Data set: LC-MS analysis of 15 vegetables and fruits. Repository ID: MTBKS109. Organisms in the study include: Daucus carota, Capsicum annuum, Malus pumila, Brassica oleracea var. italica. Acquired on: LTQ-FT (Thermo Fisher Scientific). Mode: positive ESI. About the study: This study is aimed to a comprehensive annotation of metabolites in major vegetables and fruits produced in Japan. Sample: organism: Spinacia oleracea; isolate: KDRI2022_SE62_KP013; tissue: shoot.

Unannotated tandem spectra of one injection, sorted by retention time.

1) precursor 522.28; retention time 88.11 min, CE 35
peak_mz;RelativeIntensity
245.07;3
263.23;12
337.37;43
345.02;5
346.10;17
347.18;13
402.56;6
417.17;12
503.44;5
504.23;100

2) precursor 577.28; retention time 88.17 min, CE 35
peak_mz;RelativeIntensity
243.20;19
261.15;18
299.19;4
317.26;20
335.33;100
415.18;9
423.33;3
473.29;2
518.08;2
559.20;89

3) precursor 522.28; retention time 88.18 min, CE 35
peak_mz;RelativeIntensity
245.19;4
263.16;11
337.39;45
345.32;5
346.10;19
347.18;16
350.26;4
402.59;7
417.06;7
504.15;100

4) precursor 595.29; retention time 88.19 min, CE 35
peak_mz;RelativeIntensity
329.13;21
336.20;36
376.18;16
455.44;16
535.32;30
536.13;37
550.38;23
568.46;37
578.16;100
579.53;24

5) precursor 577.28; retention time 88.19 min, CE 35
peak_mz;RelativeIntensity
269.21;27
317.07;31
335.32;100
336.33;72
392.20;16
410.28;63
415.21;21
416.29;15
559.42;60
560.26;94

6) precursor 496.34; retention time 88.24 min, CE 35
peak_mz;RelativeIntensity
183.96;100
185.07;31
323.27;1
357.22;1
461.13;2
479.33;80

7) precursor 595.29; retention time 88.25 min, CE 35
peak_mz;RelativeIntensity
261.05;13
336.34;16
357.35;11
377.25;7
388.27;10
455.31;11
517.23;9
536.38;25
578.16;100
595.65;7

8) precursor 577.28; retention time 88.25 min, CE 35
peak_mz;RelativeIntensity
243.26;17
244.22;18
261.14;23
317.21;23
318.41;20
335.22;100
336.27;83
410.22;39
559.25;46
560.24;87

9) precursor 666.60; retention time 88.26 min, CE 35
peak_mz;RelativeIntensity
414.38;35
472.49;34
488.02;50
586.51;41
594.36;40
595.22;52
607.48;96
619.90;40
647.71;36
648.44;100

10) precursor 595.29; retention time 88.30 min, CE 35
peak_mz;RelativeIntensity
287.04;30
336.23;49
436.30;25
455.40;56
475.36;28
534.04;22
560.20;58
564.52;26
577.63;100
578.62;77

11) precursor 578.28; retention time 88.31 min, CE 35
peak_mz;RelativeIntensity
243.32;14
261.19;11
317.23;23
318.23;22
335.19;71
336.31;72
410.19;28
415.18;13
559.26;46
560.23;100

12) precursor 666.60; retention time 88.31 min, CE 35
peak_mz;RelativeIntensity
224.83;37
305.39;38
517.72;48
579.41;61
590.18;92
620.11;100
623.17;46
630.26;42
648.48;98
650.66;78

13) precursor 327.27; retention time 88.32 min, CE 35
peak_mz;RelativeIntensity
128.97;4
155.88;3
212.86;3
214.10;6
228.03;4
250.17;7
282.20;6
292.36;6
310.26;100
314.15;7

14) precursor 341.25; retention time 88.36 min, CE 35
peak_mz;RelativeIntensity
120.99;5
135.02;6
149.11;3
172.96;3
186.97;2
247.22;8
259.07;2
299.23;4
305.22;4
323.24;100

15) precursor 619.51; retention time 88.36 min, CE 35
peak_mz;RelativeIntensity
215.11;33
233.15;45
289.26;18
367.31;84
545.34;32
573.32;15
585.39;11
601.29;100
602.10;13
603.21;11

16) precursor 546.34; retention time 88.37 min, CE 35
peak_mz;RelativeIntensity
184.07;8
319.14;3
337.31;2
387.30;4
405.30;100
448.50;3
485.35;4
503.27;5
527.68;3
528.35;44

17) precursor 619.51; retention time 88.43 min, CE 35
peak_mz;RelativeIntensity
215.17;48
233.06;32
289.26;14
367.33;100
369.16;8
439.25;6
545.46;40
563.26;14
583.51;10
601.45;52

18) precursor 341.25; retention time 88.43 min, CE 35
peak_mz;RelativeIntensity
108.99;2
120.98;6
134.99;4
149.01;3
172.95;3
247.19;7
259.17;3
299.22;4
305.16;3
323.28;100

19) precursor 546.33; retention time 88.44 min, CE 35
peak_mz;RelativeIntensity
184.01;9
319.23;4
337.16;3
380.23;3
387.24;3
405.31;100
448.42;3
485.27;3
503.19;4
528.31;47

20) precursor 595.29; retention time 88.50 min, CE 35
peak_mz;RelativeIntensity
317.32;9
335.20;32
521.40;11
534.25;8
535.35;8
559.29;22
567.23;7
576.64;24
577.27;100
586.49;7

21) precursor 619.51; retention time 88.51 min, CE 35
peak_mz;RelativeIntensity
215.13;50
233.10;60
289.18;17
367.26;100
369.31;21
545.42;51
563.32;12
583.52;9
601.44;70
603.35;11

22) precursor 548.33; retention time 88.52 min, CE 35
peak_mz;RelativeIntensity
184.01;1
405.67;1
407.26;100
505.21;3
529.41;6
530.26;7

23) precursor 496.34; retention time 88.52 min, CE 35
peak_mz;RelativeIntensity
183.97;100
478.35;79

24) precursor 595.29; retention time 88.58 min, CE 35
peak_mz;RelativeIntensity
317.18;8
327.33;7
335.27;61
373.69;6
447.05;9
503.48;7
521.31;9
535.21;8
559.17;13
577.18;100

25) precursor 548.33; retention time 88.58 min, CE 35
peak_mz;RelativeIntensity
183.96;1
405.43;1
406.58;11
407.30;100
505.26;2
529.37;7
530.28;7

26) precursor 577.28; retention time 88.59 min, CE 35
peak_mz;RelativeIntensity
243.25;16
261.24;17
299.30;4
317.27;28
335.31;100
353.30;3
404.37;2
415.26;12
423.44;3
559.22;84

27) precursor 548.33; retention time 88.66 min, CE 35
peak_mz;RelativeIntensity
184.05;1
405.65;2
406.55;11
407.30;100
505.19;2
529.35;7
530.33;7

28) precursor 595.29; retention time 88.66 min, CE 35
peak_mz;RelativeIntensity
317.30;16
335.38;45
409.01;6
521.25;6
534.48;9
535.67;20
537.12;6
563.28;7
577.27;100
586.36;8

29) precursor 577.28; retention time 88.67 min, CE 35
peak_mz;RelativeIntensity
173.01;3
243.17;15
261.25;12
317.21;20
335.19;100
415.29;15
423.26;5
541.36;2
558.74;12
559.35;64

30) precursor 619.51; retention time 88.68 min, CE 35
peak_mz;RelativeIntensity
215.04;29
233.20;74
234.23;28
289.27;25
367.28;40
368.39;82
546.50;69
601.94;22
602.60;100
603.60;20
